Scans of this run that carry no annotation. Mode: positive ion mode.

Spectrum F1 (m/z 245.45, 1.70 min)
m_z = [222.782, 186.057, 129.995, 242.004, 240.794, 166.130, 84.031, 239.177, 230.248, 234.031, 139.861, 240.055, 227.026, 188.990, 208.863, 228.093, 187.087, 125.883];
i = [100, 86, 60, 56, 36, 36, 30, 27, 24, 17, 17, 15, 12, 11, 10, 9, 9, 8];

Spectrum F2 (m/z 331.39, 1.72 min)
m_z = [272.185, 273.136, 242.901, 313.095, 315.995, 299.044, 285.133, 316.890, 241.121, 320.208, 227.995];
i = [100, 16, 12, 10, 9, 8, 5, 5, 5, 5, 4];

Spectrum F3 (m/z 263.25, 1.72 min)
m_z = [186.964, 244.990, 217.012, 172.866, 172.037, 202.933, 239.818, 232.014, 146.843, 128.964, 232.830, 235.010, 231.059, 189.117, 155.012, 248.033, 158.861, 212.754];
i = [100, 80, 27, 26, 20, 14, 13, 11, 10, 8, 7, 7, 7, 7, 7, 6, 6, 6];

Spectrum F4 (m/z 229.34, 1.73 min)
m_z = [210.918, 150.858, 205.876, 201.080, 142.006, 116.022, 197.041, 223.912, 183.050, 168.999, 141.031, 104.957, 194.152, 184.095, 134.993, 191.966, 212.031, 193.008];
i = [100, 41, 37, 37, 36, 32, 28, 25, 24, 22, 14, 14, 13, 12, 12, 11, 11, 11];

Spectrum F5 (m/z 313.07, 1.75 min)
m_z = [254.145, 294.761, 277.026, 281.108, 204.869, 148.947, 236.962, 303.908, 292.726, 224.850, 168.037, 306.705, 284.751, 298.057, 293.948];
i = [100, 60, 18, 17, 15, 9, 8, 8, 7, 7, 6, 6, 6, 6, 4];

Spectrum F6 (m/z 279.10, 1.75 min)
m_z = [204.866, 164.903, 204.143, 149.004, 260.995, 250.748, 247.032, 233.160, 188.943, 250.115, 240.221, 268.044, 219.145];
i = [100, 33, 27, 27, 21, 9, 8, 8, 6, 6, 6, 5, 4];

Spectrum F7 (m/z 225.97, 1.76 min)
m_z = [194.108, 176.078, 208.139, 179.978, 211.889, 211.259, 198.150, 182.112, 164.163, 202.910, 209.043, 148.149];
i = [100, 27, 18, 14, 10, 10, 9, 9, 9, 8, 8, 7];

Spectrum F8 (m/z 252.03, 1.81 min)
m_z = [104.143, 234.074, 189.828, 189.225, 240.159, 247.786, 224.165, 248.958, 230.282, 165.208, 132.096, 158.139, 235.119, 202.031, 196.093, 160.009, 145.013, 135.020];
i = [100, 98, 95, 57, 51, 32, 31, 23, 21, 21, 19, 15, 14, 11, 11, 11, 8, 8];

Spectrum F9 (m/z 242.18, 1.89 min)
m_z = [224.121, 210.073, 208.775, 240.176, 226.922, 196.146, 179.861, 178.185, 163.938, 182.017, 193.247, 177.050, 74.918, 192.146, 149.849, 197.849, 197.048, 103.979];
i = [100, 55, 22, 20, 16, 15, 12, 12, 11, 9, 9, 9, 9, 8, 8, 7, 7, 6];

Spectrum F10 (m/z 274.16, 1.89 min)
m_z = [241.953, 255.985, 224.013, 210.040, 259.902, 182.070, 259.230, 239.996, 225.143, 196.126, 198.194, 214.113, 228.122];
i = [100, 38, 20, 10, 8, 7, 6, 6, 5, 5, 4, 4, 4];

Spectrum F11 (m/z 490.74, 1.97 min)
m_z = [459.040, 472.073, 473.011, 475.179, 257.103, 471.452, 481.650, 412.806, 365.099, 390.876, 452.760, 403.301, 458.075, 432.841, 447.026, 474.170, 401.372, 431.184];
i = [100, 76, 64, 56, 51, 47, 41, 38, 36, 35, 34, 34, 31, 30, 29, 29, 28, 26];

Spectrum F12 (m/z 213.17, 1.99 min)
m_z = [195.039, 181.108, 167.026, 198.936, 203.217, 177.188, 169.031, 204.262, 163.058, 132.909, 208.077, 127.048, 95.040, 151.035, 135.118, 152.864, 149.932, 149.146];
i = [100, 30, 29, 23, 16, 15, 15, 15, 12, 10, 8, 8, 7, 6, 6, 5, 5, 5];

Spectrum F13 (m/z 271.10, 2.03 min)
m_z = [253.142, 239.175, 247.805, 229.161, 221.114, 256.947, 264.020, 240.163, 243.192, 256.085, 258.773, 260.113, 232.895, 260.870, 254.180, 225.207, 150.113, 218.920];
i = [100, 66, 60, 15, 15, 15, 14, 14, 14, 14, 13, 12, 12, 12, 10, 10, 8, 7];

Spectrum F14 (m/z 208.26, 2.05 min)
m_z = [131.006, 148.868, 190.176, 193.093, 102.943, 180.176, 202.863, 176.136, 164.033, 199.148, 184.993];
i = [100, 49, 25, 14, 12, 11, 9, 7, 6, 5, 5];

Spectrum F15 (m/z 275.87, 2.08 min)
m_z = [257.955, 200.084, 182.175, 218.119, 240.120, 243.733, 252.716, 154.148, 226.003, 212.133, 214.055, 258.761, 266.073, 263.890, 267.034, 146.062, 155.950, 241.126];
i = [100, 38, 22, 21, 18, 16, 14, 9, 7, 7, 7, 7, 7, 5, 5, 5, 4, 4];

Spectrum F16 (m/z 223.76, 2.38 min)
m_z = [205.890, 200.823, 218.871, 167.805, 218.129, 200.051, 192.150, 180.072, 179.141, 206.790, 209.087, 196.196, 139.130, 164.049, 106.861, 153.173, 181.887, 122.914];
i = [100, 69, 67, 25, 21, 19, 16, 12, 11, 10, 9, 8, 7, 7, 7, 7, 7, 6];

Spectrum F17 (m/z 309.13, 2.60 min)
m_z = [263.136, 231.130, 258.711, 277.233];
i = [100, 42, 16, 5];

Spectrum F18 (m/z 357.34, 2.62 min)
m_z = [254.098, 298.040, 255.155, 286.118, 225.160, 224.103, 268.064, 239.143, 242.059, 156.076, 342.167];
i = [100, 13, 12, 11, 9, 7, 7, 5, 5, 5, 5];

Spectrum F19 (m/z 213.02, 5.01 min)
m_z = [177.068, 195.121, 181.014, 184.864, 95.087, 85.096, 82.908, 171.040, 80.992, 198.116, 108.963, 112.956, 157.058, 198.888, 175.004, 163.151, 131.035, 145.057];
i = [100, 96, 40, 34, 19, 18, 17, 16, 15, 15, 13, 12, 10, 10, 10, 9, 9, 8];

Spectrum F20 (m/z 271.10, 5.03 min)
m_z = [239.207, 253.127, 147.138, 210.966, 198.984, 197.249, 215.069, 172.103, 225.113, 232.999, 246.923, 160.891, 153.093, 225.850, 256.309, 243.085, 120.840, 243.894];
i = [100, 44, 32, 29, 28, 27, 20, 16, 15, 12, 11, 10, 9, 8, 8, 7, 6, 6];

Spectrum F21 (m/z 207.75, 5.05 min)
m_z = [152.008, 184.889, 150.096, 176.001, 178.979, 189.173, 151.042, 180.185, 133.044, 137.184, 122.974, 147.036, 160.999, 187.106, 138.122, 165.940, 202.992, 190.219];
i = [100, 91, 30, 30, 24, 23, 18, 17, 16, 15, 14, 12, 12, 12, 12, 11, 10, 8];

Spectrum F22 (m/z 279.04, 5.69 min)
m_z = [204.794, 149.093, 204.069];
i = [100, 19, 13];

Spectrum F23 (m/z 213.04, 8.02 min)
m_z = [195.095, 180.973, 167.115, 177.195, 121.078, 135.107, 109.136, 129.093, 153.117, 198.863, 82.985, 170.189, 111.039, 93.071, 155.043, 81.016, 136.862, 98.885];
i = [100, 28, 28, 27, 26, 15, 13, 11, 11, 10, 10, 9, 8, 7, 7, 6, 5, 4];

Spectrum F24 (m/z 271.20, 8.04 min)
m_z = [238.945, 253.220, 210.869, 161.143, 226.253, 145.120, 234.896, 269.271, 169.046, 225.206, 258.026, 240.201, 260.091, 153.050, 96.046, 227.108, 149.076];
i = [100, 100, 36, 32, 25, 19, 18, 16, 15, 15, 13, 13, 10, 8, 8, 7, 5];

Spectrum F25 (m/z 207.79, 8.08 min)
m_z = [184.952, 104.961, 190.199, 121.067, 189.235, 148.050, 147.108, 151.975, 150.891, 165.899, 134.911, 133.141, 202.850, 124.051, 167.174, 163.175, 94.903, 107.113];
i = [100, 32, 31, 19, 19, 18, 16, 13, 13, 12, 12, 11, 10, 7, 6, 6, 6, 5];

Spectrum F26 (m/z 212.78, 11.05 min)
m_z = [185.205, 184.051, 196.161, 198.240, 96.948, 131.052, 81.069, 195.105, 181.128, 94.946, 153.171, 99.893, 171.092, 118.908, 103.088, 67.075, 183.174, 156.951];
i = [100, 44, 41, 34, 31, 28, 27, 22, 20, 17, 17, 13, 11, 10, 9, 9, 8, 8];

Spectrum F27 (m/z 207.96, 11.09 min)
m_z = [185.028, 190.188, 135.102, 180.045, 164.940, 152.117, 199.189, 104.862, 134.042, 161.200, 193.216, 184.028, 162.159, 99.077, 123.073, 138.169];
i = [100, 85, 37, 33, 27, 19, 18, 16, 13, 12, 12, 8, 8, 7, 6, 6];

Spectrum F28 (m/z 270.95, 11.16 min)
m_z = [253.170, 214.908, 132.947, 226.264, 229.096, 255.277, 256.029, 140.994, 143.108, 260.125, 109.077, 231.292, 239.291, 157.938, 219.021, 168.861, 155.924, 264.824];
i = [100, 45, 41, 30, 29, 29, 28, 27, 20, 15, 14, 13, 13, 12, 12, 9, 8, 7];

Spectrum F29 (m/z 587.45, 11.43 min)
m_z = [277.114, 275.045, 489.282, 517.258, 495.296, 490.335, 278.224, 518.379, 276.258, 569.545, 335.279, 496.436];
i = [100, 64, 47, 35, 19, 12, 8, 8, 6, 6, 4, 4];

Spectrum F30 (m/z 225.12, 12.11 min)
m_z = [207.151, 188.964, 201.764, 197.138, 200.804, 181.061, 160.956, 165.084, 196.229, 178.981, 86.053, 143.010, 135.101];
i = [100, 65, 41, 18, 16, 14, 11, 11, 8, 8, 5, 5, 4];

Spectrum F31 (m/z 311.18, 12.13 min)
m_z = [293.055, 275.212, 279.270, 225.897, 174.794, 223.171, 273.038, 234.269, 296.219, 255.221, 174.163];
i = [100, 36, 25, 6, 6, 6, 6, 5, 5, 4, 4];

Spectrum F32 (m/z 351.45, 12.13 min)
m_z = [333.204, 281.209, 235.139, 334.210, 253.218, 180.212, 282.314, 236.162, 315.217, 251.148];
i = [100, 46, 40, 20, 19, 14, 9, 6, 6, 5];

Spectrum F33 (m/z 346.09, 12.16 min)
m_z = [328.237, 306.898, 286.047, 258.091, 330.963, 308.812, 330.298, 271.331, 246.299, 267.318, 319.347, 296.164, 277.290, 329.290, 235.141, 299.961, 311.162, 194.957];
i = [100, 50, 43, 37, 36, 32, 30, 22, 20, 19, 19, 17, 13, 13, 11, 10, 9, 7];

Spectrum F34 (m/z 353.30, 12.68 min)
m_z = [335.235, 235.198, 253.150, 336.314, 317.243, 324.845];
i = [100, 28, 13, 10, 6, 4];

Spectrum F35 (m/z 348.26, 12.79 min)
m_z = [316.265, 331.309, 251.196, 289.142, 330.226, 335.023, 295.294, 339.100, 195.222, 313.125, 321.033, 319.987, 276.150, 327.008, 278.992, 183.077, 291.029, 253.035];
i = [100, 56, 53, 48, 46, 39, 36, 35, 31, 18, 17, 17, 14, 12, 12, 11, 11, 11];

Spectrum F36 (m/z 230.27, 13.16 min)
m_z = [130.111, 173.997, 155.991];
i = [100, 60, 46];

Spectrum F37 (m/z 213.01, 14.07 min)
m_z = [195.015, 167.207, 143.000, 177.146, 185.064, 165.202, 202.235, 82.923, 144.963, 79.023, 121.150, 130.958, 180.827, 209.846, 197.983, 134.821];
i = [100, 46, 30, 26, 18, 13, 12, 12, 7, 7, 7, 6, 6, 5, 5, 4];

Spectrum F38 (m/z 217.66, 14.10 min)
m_z = [147.119, 161.131, 175.052, 199.159, 135.137, 133.110, 154.937, 190.149, 120.867, 189.240, 81.016, 123.115, 172.130, 109.051, 209.136, 110.955, 128.844, 148.163];
i = [100, 94, 66, 56, 45, 33, 27, 27, 26, 22, 22, 22, 19, 17, 17, 15, 12, 11];

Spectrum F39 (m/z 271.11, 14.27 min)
m_z = [239.059, 243.293, 184.176, 110.121, 123.110, 233.110, 170.959, 197.090, 256.323, 211.188, 183.115, 135.025, 198.866, 201.223, 188.079, 203.246, 215.149, 226.041];
i = [100, 55, 52, 47, 39, 39, 38, 36, 30, 30, 26, 25, 25, 23, 21, 19, 18, 17];

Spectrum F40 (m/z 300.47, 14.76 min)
m_z = [291.204, 254.794, 282.002, 199.141, 283.346, 197.876, 245.103, 258.055, 293.324, 271.971, 257.321, 265.301, 201.244, 214.030, 180.054, 240.226, 145.814, 269.210];
i = [100, 68, 31, 25, 24, 23, 19, 17, 17, 13, 11, 8, 7, 7, 7, 7, 7, 6];

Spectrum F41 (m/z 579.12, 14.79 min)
m_z = [561.149, 353.113, 261.262, 243.150, 525.302];
i = [100, 42, 16, 6, 5];

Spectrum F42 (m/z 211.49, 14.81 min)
m_z = [193.109, 165.183, 141.171, 126.997, 155.050, 197.149, 196.177, 81.048, 174.966, 137.012, 183.147, 105.124, 169.120, 92.993, 95.062, 122.895, 83.024, 113.011];
i = [100, 85, 52, 51, 47, 43, 34, 32, 32, 29, 27, 23, 22, 22, 17, 14, 14, 12];

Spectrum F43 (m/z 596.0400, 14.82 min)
m_z = [561.170, 579.095, 577.233, 578.359, 466.215, 465.191, 575.127, 353.331, 520.109, 305.231, 335.329, 491.467, 352.731, 543.424, 535.243, 482.256, 458.991, 536.056];
i = [100, 70, 39, 25, 19, 19, 17, 15, 14, 12, 11, 11, 10, 10, 9, 9, 9, 7];

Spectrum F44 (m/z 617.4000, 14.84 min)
m_z = [317.195, 391.117, 599.241, 557.184, 318.258, 392.196, 489.161, 600.279, 333.757, 558.252, 581.271, 529.143, 515.224, 332.913, 373.158];
i = [100, 65, 57, 50, 17, 14, 12, 12, 11, 11, 11, 10, 8, 8, 5];

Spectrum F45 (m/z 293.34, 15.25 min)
m_z = [275.127, 229.163, 257.150, 223.228, 237.180, 247.128, 123.113, 141.082, 149.068, 211.159, 197.159, 205.071, 109.110, 163.096, 121.057, 239.191, 183.108, 135.038];
i = [100, 70, 54, 42, 38, 37, 35, 28, 27, 25, 23, 22, 20, 20, 19, 18, 18, 18];

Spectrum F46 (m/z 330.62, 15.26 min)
m_z = [293.129, 321.131, 312.391, 302.929, 313.377, 294.044, 275.063, 321.886, 277.095, 109.015, 285.171, 305.253, 183.108, 311.163, 123.102, 257.206, 249.080, 149.083];
i = [100, 57, 36, 25, 16, 16, 13, 13, 12, 11, 11, 10, 10, 9, 7, 7, 7, 6];

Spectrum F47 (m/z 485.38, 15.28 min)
m_z = [349.210, 293.189, 330.097, 476.119, 467.048, 348.359, 311.043, 229.187, 331.129, 365.895, 439.182, 321.227, 366.683, 223.149, 197.136, 257.232, 183.095, 247.064];
i = [100, 76, 52, 48, 45, 30, 17, 12, 9, 9, 7, 6, 6, 6, 5, 5, 5, 5];

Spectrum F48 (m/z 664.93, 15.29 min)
m_z = [646.127, 646.933, 629.404, 604.326, 647.541, 456.278, 577.101, 514.614, 354.192, 606.497, 352.183, 583.995, 620.740, 603.362, 476.941, 655.298, 470.739, 621.398];
i = [100, 52, 49, 34, 32, 21, 18, 17, 16, 13, 13, 12, 11, 11, 11, 10, 10, 10];

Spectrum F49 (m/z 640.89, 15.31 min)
m_z = [623.326, 622.545, 485.154, 597.215, 607.552, 246.191, 576.363, 477.364, 413.284, 595.331, 206.082, 328.197, 472.324, 624.253, 396.693, 471.510, 283.190, 608.824];
i = [100, 71, 35, 33, 23, 23, 22, 21, 18, 17, 16, 16, 15, 14, 14, 13, 13, 12];

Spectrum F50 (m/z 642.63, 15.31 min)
m_z = [624.223, 591.100, 463.364, 617.291, 571.791, 283.017, 535.602, 625.194, 622.170, 610.296, 564.427, 565.168, 582.461, 526.391, 528.719, 394.371, 561.813, 598.323];
i = [100, 43, 36, 34, 34, 33, 30, 28, 28, 27, 27, 23, 21, 21, 21, 20, 18, 18];

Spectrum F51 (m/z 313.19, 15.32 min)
m_z = [295.346, 204.829, 267.290, 249.204, 231.158, 90.977, 228.974, 148.982, 277.178, 265.157, 293.219, 201.855, 197.043, 239.113, 285.171, 199.192, 185.151, 284.164];
i = [100, 60, 58, 17, 14, 13, 10, 10, 9, 9, 7, 7, 7, 7, 5, 5, 5, 5];

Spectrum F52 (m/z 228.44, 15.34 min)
m_z = [172.890, 147.122, 159.155, 187.142, 150.967, 145.076, 121.027, 193.186, 133.089, 201.190, 135.135, 211.119, 131.124, 107.146, 175.150, 87.978, 185.134, 94.983];
i = [100, 67, 65, 50, 50, 44, 41, 37, 36, 35, 32, 22, 21, 20, 19, 18, 17, 13];

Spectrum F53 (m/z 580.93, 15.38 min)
m_z = [563.266, 355.044, 553.404, 349.231, 525.162, 562.037, 361.249, 353.706, 368.263, 337.157, 536.152, 273.284, 523.308, 513.285, 476.976, 545.300, 445.092, 247.300];
i = [100, 51, 29, 27, 19, 15, 15, 15, 13, 13, 10, 9, 9, 9, 9, 9, 8, 7];

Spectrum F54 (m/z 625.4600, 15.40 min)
m_z = [270.945, 345.015, 198.991, 607.380, 271.990, 346.084, 289.135];
i = [100, 35, 11, 9, 8, 5, 4];

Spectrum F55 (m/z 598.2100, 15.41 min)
m_z = [355.031, 563.315, 580.853, 484.193, 263.035, 337.208, 562.582, 245.077, 555.383, 484.875, 566.582, 523.433, 509.122, 463.062, 467.246, 447.518, 443.114, 552.537];
i = [100, 76, 63, 36, 34, 32, 32, 17, 15, 13, 9, 8, 8, 7, 6, 5, 5, 5];

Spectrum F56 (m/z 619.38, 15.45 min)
m_z = [393.092, 336.328, 559.169, 601.174, 319.245, 335.079, 394.251, 602.232, 491.235, 583.263, 531.315, 560.156, 300.357, 374.349, 517.235, 357.054, 246.814, 463.316];
i = [100, 95, 66, 50, 31, 25, 24, 20, 20, 19, 18, 16, 11, 11, 8, 8, 6, 6];

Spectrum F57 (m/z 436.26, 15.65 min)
m_z = [418.237, 155.938, 137.919, 366.145, 380.242, 352.208, 252.986];
i = [100, 72, 14, 6, 6, 5, 4];

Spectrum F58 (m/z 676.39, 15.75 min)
m_z = [513.396, 514.404, 365.225, 515.504, 632.480, 638.413, 659.086, 347.230, 658.341, 663.632, 644.313, 259.201, 667.466, 351.248, 588.245, 645.207, 361.297, 558.895];
i = [100, 49, 14, 10, 9, 8, 8, 7, 7, 7, 6, 6, 5, 5, 5, 4, 4, 4];

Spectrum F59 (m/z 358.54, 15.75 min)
m_z = [277.088, 349.285, 277.720, 196.205, 340.408, 219.118, 191.056];
i = [100, 25, 21, 9, 7, 6, 6];

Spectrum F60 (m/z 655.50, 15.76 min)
m_z = [637.181, 636.575, 638.238, 620.317, 612.195, 558.575, 604.419, 461.713, 495.533, 641.407, 520.209, 290.961, 587.591, 595.232, 543.554, 500.113, 519.090, 275.108];
i = [100, 47, 46, 26, 25, 21, 16, 16, 14, 14, 14, 12, 11, 11, 10, 10, 10, 10];

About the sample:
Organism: Okeania hirsuta
Project: Cyanobacteria, Okeania hirsuta
Repository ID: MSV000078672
